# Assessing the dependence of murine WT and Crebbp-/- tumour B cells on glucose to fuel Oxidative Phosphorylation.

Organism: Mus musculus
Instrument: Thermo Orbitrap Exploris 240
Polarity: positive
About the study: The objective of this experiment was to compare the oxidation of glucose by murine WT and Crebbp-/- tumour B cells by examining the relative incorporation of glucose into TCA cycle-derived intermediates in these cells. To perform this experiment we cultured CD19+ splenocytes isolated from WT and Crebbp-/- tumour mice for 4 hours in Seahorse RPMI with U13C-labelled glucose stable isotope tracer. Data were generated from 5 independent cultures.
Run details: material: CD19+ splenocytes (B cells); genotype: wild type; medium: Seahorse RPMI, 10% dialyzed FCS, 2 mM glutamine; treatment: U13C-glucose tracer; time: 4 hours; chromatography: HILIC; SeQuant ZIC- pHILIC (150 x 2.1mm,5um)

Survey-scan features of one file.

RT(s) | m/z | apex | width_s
351 | 183.138 | 5.0e4 | 149
351 | 212.117 | 4.3e4 | 16
351 | 209.128 | 4.2e4 | 7
351 | 212.142 | 4.0e4 | 6
352 | 186.124 | 4.8e5 | 15
352 | 176.128 | 8.8e4 | 10
352 | 336.311 | 4.2e4 | 32
352 | 279.093 | 4.0e4 | 21
353 | 315.301 | 1.0e5 | 180
353 | 579.278 | 5.5e4 | 13
353 | 253.216 | 4.7e4 | 11
353 | 478.171 | 4.0e4 | 36
354 | 240.109 | 2.2e5 | 9
354 | 570.458 | 4.4e4 | 6
354 | 222.149 | 4.1e4 | 96
355 | 204.123 | 2.4e5 | 5
356 | 190.107 | 5.7e5 | 14
356 | 759.223 | 4.6e4 | 22
356 | 223.169 | 4.3e4 | 9
357 | 164.143 | 5.1e5 | 23
357 | 550.709 | 7.9e4 | 13
357 | 300.202 | 4.3e4 | 10
357 | 215.128 | 4.1e4 | 12
358 | 385.197 | 8.2e4 | 77
358 | 340.123 | 6.5e4 | 14
358 | 329.280 | 6.1e4 | 41
358 | 104.073 | 4.9e4 | 5
358 | 166.975 | 4.7e4 | 13
358 | 265.216 | 4.0e4 | 11
359 | 182.190 | 4.3e4 | 15
359 | 406.203 | 4.2e4 | 13
360 | 146.980 | 5.3e4 | 82
360 | 338.342 | 5.3e4 | 11
360 | 153.077 | 5.0e4 | 10
360 | 467.147 | 4.9e4 | 10
361 | 70.065 | 6.2e5 | 5
361 | 122.097 | 4.9e5 | 19
361 | 758.222 | 5.4e4 | 45
362 | 85.076 | 6.0e5 | 5
362 | 103.087 | 5.3e5 | 4
362 | 124.087 | 3.9e5 | 6
362 | 116.068 | 2.9e5 | 3
362 | 119.081 | 2.0e5 | 4
362 | 101.071 | 1.9e5 | 5
362 | 87.055 | 6.9e4 | 5
362 | 236.128 | 5.0e4 | 42
362 | 230.175 | 4.9e4 | 33
363 | 160.097 | 2.2e5 | 33
363 | 213.101 | 1.5e5 | 17
363 | 212.033 | 6.3e4 | 14
363 | 512.416 | 4.5e4 | 7
363 | 371.123 | 4.4e4 | 8
363 | 279.232 | 4.4e4 | 8
364 | 380.337 | 4.8e4 | 45
364 | 428.239 | 4.3e4 | 10
365 | 70.065 | 8.4e5 | 7
365 | 309.148 | 9.5e4 | 11
365 | 130.159 | 6.1e4 | 26
365 | 272.222 | 4.2e4 | 29
365 | 139.018 | 4.2e4 | 28
365 | 231.134 | 1.5e5 | 72
365 | 354.202 | 7.8e4 | 13
365 | 634.271 | 5.2e4 | 19
365 | 149.023 | 5.0e4 | 23
365 | 265.166 | 4.3e4 | 21
366 | 175.123 | 8.1e5 | 10
366 | 498.281 | 1.8e5 | 12
366 | 329.154 | 1.6e5 | 13
366 | 291.069 | 5.3e4 | 21
366 | 286.176 | 4.8e4 | 12
366 | 355.186 | 4.6e4 | 13
366 | 84.045 | 4.1e4 | 19
366 | 304.176 | 4.0e4 | 5
367 | 116.073 | 3.5e5 | 9
367 | 171.118 | 4.4e4 | 7
367 | 89.071 | 4.2e4 | 45
367 | 207.065 | 3.9e4 | 9
368 | 194.048 | 8.4e4 | 12
368 | 461.139 | 7.4e4 | 39
368 | 116.088 | 5.1e4 | 9
369 | 147.092 | 5.5e5 | 17
369 | 282.120 | 2.6e5 | 12
369 | 446.169 | 1.6e5 | 79
369 | 656.253 | 1.5e5 | 79
369 | 230.118 | 4.2e4 | 21
370 | 136.087 | 4.4e4 | 6
371 | 103.087 | 4.3e5 | 4
371 | 85.076 | 4.0e5 | 6
371 | 98.071 | 1.9e5 | 4
371 | 401.195 | 1.1e5 | 8
371 | 80.948 | 5.4e4 | 15
371 | 92.071 | 4.0e4 | 28
372 | 292.036 | 2.7e5 | 13
372 | 503.124 | 1.3e5 | 9
372 | 323.175 | 1.0e5 | 8
372 | 447.161 | 8.2e4 | 60
372 | 505.120 | 6.2e4 | 9
372 | 515.988 | 4.6e4 | 22
372 | 202.144 | 4.3e4 | 28
372 | 317.154 | 3.9e4 | 6
373 | 338.342 | 5.1e4 | 11
373 | 212.118 | 4.3e4 | 18
373 | 351.991 | 4.1e4 | 11
373 | 368.600 | 4.1e4 | 11
374 | 353.207 | 1.0e5 | 260
374 | 294.033 | 9.2e4 | 13
374 | 195.123 | 8.1e4 | 9
374 | 433.042 | 4.2e4 | 11
375 | 869.155 | 6.1e4 | 6
375 | 349.995 | 5.5e4 | 10
375 | 496.135 | 5.3e4 | 6
375 | 249.123 | 4.2e4 | 39
376 | 716.026 | 1.4e5 | 8
376 | 335.128 | 6.5e4 | 10
376 | 337.125 | 5.5e4 | 9
376 | 212.114 | 5.5e4 | 53
376 | 172.110 | 4.8e4 | 29
376 | 133.079 | 4.3e4 | 68
376 | 184.097 | 4.1e4 | 11
377 | 193.095 | 1.6e5 | 12
377 | 229.122 | 1.1e5 | 7
377 | 714.029 | 6.3e4 | 6
377 | 290.003 | 6.3e4 | 10
377 | 871.152 | 5.7e4 | 11
377 | 212.078 | 5.4e4 | 13
378 | 175.123 | 7.7e5 | 13
378 | 182.081 | 4.4e5 | 5
378 | 146.081 | 9.9e4 | 14
378 | 212.054 | 5.9e4 | 11
378 | 313.983 | 4.9e4 | 14
378 | 114.066 | 4.0e4 | 25
378 | 341.009 | 3.9e4 | 17
378 | 79.452 | 7.0e4 | 6
378 | 343.006 | 6.1e4 | 11
378 | 167.107 | 4.6e4 | 64
379 | 72.081 | 5.3e4 | 13
379 | 226.993 | 4.3e4 | 30
380 | 229.155 | 5.7e4 | 17
381 | 212.089 | 4.8e5 | 32
381 | 115.123 | 1.0e5 | 8
382 | 333.169 | 9.6e4 | 9
383 | 212.088 | 4.9e5 | 31
383 | 126.055 | 4.2e4 | 40
384 | 136.112 | 2.6e5 | 184
384 | 79.008 | 1.4e5 | 8
385 | 147.092 | 5.3e5 | 84
385 | 164.143 | 4.9e5 | 40
385 | 79.230 | 2.0e5 | 8
385 | 165.055 | 1.6e5 | 9
385 | 468.390 | 3.9e4 | 19
386 | 364.552 | 7.3e4 | 19
386 | 156.984 | 7.0e4 | 32
386 | 136.076 | 5.9e4 | 9
386 | 473.554 | 4.9e4 | 19
387 | 122.096 | 4.7e5 | 6
387 | 79.452 | 1.9e5 | 8
387 | 610.056 | 5.1e4 | 15
387 | 310.550 | 4.6e4 | 20
389 | 160.133 | 4.5e5 | 12
390 | 175.123 | 7.0e5 | 6
390 | 419.552 | 1.5e5 | 22
390 | 79.674 | 1.4e5 | 8
390 | 162.117 | 1.2e5 | 10
390 | 337.051 | 9.1e4 | 13
390 | 154.044 | 4.2e4 | 101
390 | 875.073 | 1.7e5 | 19
390 | 78.786 | 1.4e5 | 8
390 | 878.068 | 6.1e4 | 19
391 | 122.097 | 4.7e5 | 8
391 | 79.230 | 3.7e5 | 6
391 | 607.060 | 2.5e5 | 16
391 | 289.041 | 2.0e5 | 14
391 | 723.053 | 1.4e5 | 9
391 | 417.555 | 1.2e5 | 12
391 | 103.039 | 1.1e5 | 9
391 | 163.110 | 6.7e4 | 10
391 | 495.063 | 6.6e4 | 10
391 | 198.089 | 4.0e4 | 9
392 | 603.066 | 1.3e5 | 11
392 | 421.549 | 7.5e4 | 22
392 | 102.091 | 6.9e4 | 19
392 | 363.553 | 6.3e4 | 11
392 | 392.052 | 5.9e4 | 8
392 | 291.038 | 5.7e4 | 10
392 | 416.556 | 5.0e4 | 14
392 | 821.070 | 4.3e4 | 12
393 | 716.061 | 4.2e5 | 13
393 | 874.074 | 2.2e5 | 19
393 | 418.554 | 2.1e5 | 9
393 | 605.063 | 2.1e5 | 18
393 | 873.076 | 2.0e5 | 20
393 | 339.048 | 1.7e5 | 13
393 | 872.077 | 1.3e5 | 20
393 | 341.045 | 8.3e4 | 9
393 | 230.047 | 7.8e4 | 7
393 | 870.080 | 6.9e4 | 20
393 | 713.108 | 6.0e4 | 7
393 | 549.065 | 5.9e4 | 9
393 | 713.103 | 5.3e4 | 10
393 | 367.547 | 4.9e4 | 7
393 | 553.558 | 4.4e4 | 18
394 | 707.076 | 8.5e5 | 12
394 | 336.053 | 8.1e5 | 12
394 | 287.044 | 6.6e5 | 12
394 | 85.076 | 5.7e5 | 6
394 | 444.057 | 4.2e5 | 11
394 | 79.230 | 4.2e5 | 5
394 | 181.038 | 3.8e5 | 12
394 | 553.059 | 3.8e5 | 20
394 | 79.008 | 3.6e5 | 12
394 | 79.452 | 3.3e5 | 9
394 | 551.062 | 2.6e5 | 22
394 | 606.062 | 2.0e5 | 17
394 | 393.051 | 1.9e5 | 13
394 | 78.786 | 1.7e5 | 6
394 | 391.054 | 1.7e5 | 13
394 | 442.060 | 1.7e5 | 7
394 | 344.041 | 1.5e5 | 13
394 | 556.054 | 1.5e5 | 12
394 | 609.057 | 1.4e5 | 13
394 | 395.048 | 1.3e5 | 11
394 | 450.048 | 1.2e5 | 13
394 | 311.549 | 1.1e5 | 8
394 | 366.549 | 1.1e5 | 6
394 | 664.058 | 1.0e5 | 12
394 | 471.557 | 8.0e4 | 19
394 | 389.056 | 7.8e4 | 12
394 | 365.550 | 7.4e4 | 14
394 | 611.055 | 5.4e4 | 10
394 | 715.105 | 5.2e4 | 8
394 | 124.087 | 5.1e4 | 12
394 | 552.559 | 4.6e4 | 16
394 | 470.558 | 4.6e4 | 10
395 | 283.050 | 6.4e5 | 12
395 | 721.056 | 5.7e5 | 11
395 | 342.044 | 5.4e5 | 12
395 | 446.054 | 5.1e5 | 13
395 | 552.060 | 4.1e5 | 18
395 | 499.057 | 2.7e5 | 12
395 | 658.067 | 2.4e5 | 12
395 | 660.064 | 2.3e5 | 12
395 | 555.056 | 2.1e5 | 18
395 | 445.055 | 2.1e5 | 19
395 | 501.054 | 2.0e5 | 12
395 | 497.060 | 1.9e5 | 10
395 | 79.674 | 1.9e5 | 6
395 | 550.063 | 1.7e5 | 16
395 | 656.070 | 1.3e5 | 12
395 | 420.550 | 1.3e5 | 14
395 | 503.051 | 1.1e5 | 8
395 | 604.065 | 1.0e5 | 21
395 | 312.547 | 9.0e4 | 15
395 | 472.555 | 8.9e4 | 6
395 | 232.044 | 8.1e4 | 10
395 | 79.896 | 7.7e4 | 9
395 | 234.041 | 6.0e4 | 13
395 | 118.123 | 5.8e4 | 10
395 | 715.023 | 4.7e4 | 6
395 | 714.565 | 4.4e4 | 12
395 | 554.557 | 4.3e4 | 16
396 | 554.057 | 3.2e5 | 21
396 | 662.061 | 1.9e5 | 12
396 | 871.078 | 1.1e5 | 20
396 | 183.035 | 7.1e4 | 10
396 | 873.575 | 4.1e4 | 19
396 | 137.115 | 4.1e4 | 34
396 | 101.060 | 4.0e4 | 24
397 | 146.118 | 4.4e5 | 10
397 | 150.128 | 3.5e5 | 194
397 | 608.059 | 1.4e5 | 19
397 | 713.566 | 4.7e4 | 21
397 | 199.108 | 4.5e4 | 10
399 | 380.149 | 1.0e5 | 8
399 | 212.110 | 5.6e4 | 17
399 | 153.077 | 4.0e4 | 32
400 | 166.053 | 2.7e5 | 8
400 | 229.122 | 9.3e4 | 5
400 | 335.128 | 9.2e4 | 5
400 | 343.006 | 6.8e4 | 7
400 | 212.113 | 6.6e4 | 11
400 | 345.003 | 6.6e4 | 4
400 | 290.002 | 6.3e4 | 6
400 | 212.076 | 5.8e4 | 9
400 | 313.983 | 5.5e4 | 4
400 | 169.097 | 5.2e4 | 49
400 | 143.082 | 4.2e4 | 66
401 | 718.023 | 1.7e5 | 7
401 | 720.020 | 1.3e5 | 7
401 | 722.017 | 9.6e4 | 6
401 | 714.029 | 7.6e4 | 6
401 | 183.996 | 4.2e4 | 7
401 | 181.999 | 3.9e4 | 6
402 | 186.124 | 4.7e5 | 71
402 | 204.123 | 2.2e5 | 4
402 | 192.138 | 2.2e5 | 46
402 | 294.033 | 1.4e5 | 12
402 | 223.116 | 4.8e4 | 45
402 | 240.123 | 4.6e4 | 43
402 | 340.619 | 4.1e4 | 10
402 | 267.174 | 4.0e4 | 11
403 | 313.176 | 2.8e5 | 88
403 | 333.169 | 2.0e5 | 12
403 | 349.994 | 9.0e4 | 8
403 | 368.600 | 6.1e4 | 5
403 | 262.144 | 6.0e4 | 32
403 | 149.023 | 5.1e4 | 49
403 | 239.139 | 7.8e5 | 155
403 | 292.036 | 3.4e5 | 13
403 | 365.207 | 3.2e5 | 494
403 | 503.124 | 1.7e5 | 16
403 | 212.137 | 9.1e4 | 16
403 | 323.175 | 8.9e4 | 9
403 | 536.141 | 6.3e4 | 4
403 | 351.992 | 5.6e4 | 10
403 | 283.165 | 4.7e4 | 45
403 | 100.078 | 4.7e4 | 8
403 | 370.186 | 4.6e4 | 29
404 | 279.159 | 6.6e4 | 33
404 | 474.144 | 5.6e4 | 12
404 | 561.082 | 4.8e4 | 8
404 | 199.108 | 4.3e4 | 14
404 | 318.155 | 4.2e4 | 42
405 | 247.058 | 3.4e5 | 7
405 | 505.120 | 9.1e4 | 8
405 | 212.054 | 7.5e4 | 11
405 | 480.127 | 5.6e4 | 7
406 | 424.187 | 3.2e5 | 59
406 | 269.040 | 9.9e4 | 6
406 | 244.118 | 8.4e4 | 17
406 | 203.139 | 4.6e4 | 27
406 | 330.264 | 4.3e4 | 42
407 | 228.123 | 1.3e5 | 68
407 | 185.117 | 4.9e4 | 46
407 | 80.948 | 4.7e4 | 12
408 | 515.988 | 5.6e4 | 27
409 | 212.088 | 4.5e5 | 15
409 | 388.197 | 7.5e4 | 47
410 | 211.088 | 1.5e5 | 10
410 | 220.133 | 1.0e5 | 81
410 | 634.271 | 4.2e4 | 33
411 | 212.102 | 5.6e5 | 42
411 | 190.107 | 5.1e5 | 68
411 | 172.116 | 4.5e5 | 89
411 | 401.195 | 7.4e4 | 60
411 | 559.158 | 7.2e4 | 18
411 | 186.222 | 4.5e4 | 62
411 | 331.186 | 4.1e4 | 30
412 | 645.127 | 7.7e4 | 33
412 | 372.319 | 4.1e4 | 25
413 | 98.071 | 8.0e5 | 4
413 | 124.087 | 3.6e5 | 5
413 | 126.103 | 2.0e5 | 4
413 | 578.274 | 1.5e5 | 56
413 | 101.071 | 1.2e5 | 5
413 | 259.092 | 7.0e4 | 8
413 | 394.046 | 6.0e4 | 35
413 | 308.197 | 4.5e4 | 35
413 | 188.128 | 4.0e4 | 45
414 | 550.709 | 1.1e5 | 24
414 | 246.134 | 1.0e5 | 58
414 | 212.138 | 1.0e5 | 15
414 | 383.205 | 9.4e4 | 43
414 | 627.116 | 9.4e4 | 33
414 | 343.186 | 4.3e4 | 22
415 | 212.089 | 5.7e5 | 22
415 | 180.087 | 1.5e5 | 14
415 | 171.108 | 4.2e4 | 6
415 | 136.087 | 4.2e4 | 46
415 | 227.103 | 4.0e4 | 22
416 | 385.197 | 8.1e4 | 60
417 | 102.128 | 7.9e5 | 8
417 | 434.039 | 1.0e5 | 38
417 | 342.202 | 7.6e4 | 37
417 | 128.954 | 6.1e4 | 9
417 | 291.069 | 1.1e5 | 30
417 | 461.130 | 4.1e4 | 25
417 | 223.169 | 3.9e4 | 27
418 | 102.128 | 7.8e5 | 7
418 | 408.368 | 5.2e4 | 36
418 | 252.049 | 4.5e4 | 23
419 | 244.191 | 1.0e5 | 55
419 | 256.059 | 1.0e5 | 26
419 | 166.975 | 8.9e4 | 20
419 | 416.028 | 8.0e4 | 38
419 | 181.097 | 4.3e4 | 32
420 | 215.094 | 2.6e5 | 98
420 | 425.179 | 2.0e5 | 43
420 | 405.173 | 6.3e4 | 56
420 | 168.077 | 6.2e4 | 9
420 | 406.189 | 4.6e4 | 11
420 | 496.421 | 4.2e4 | 12
421 | 391.284 | 1.0e5 | 70
421 | 212.052 | 9.8e4 | 21
421 | 245.150 | 8.0e4 | 79
421 | 212.034 | 8.0e4 | 28
421 | 191.111 | 5.6e4 | 48
421 | 205.068 | 5.5e4 | 8
421 | 316.285 | 4.4e4 | 44
421 | 168.113 | 4.1e4 | 32
422 | 290.035 | 6.5e4 | 19
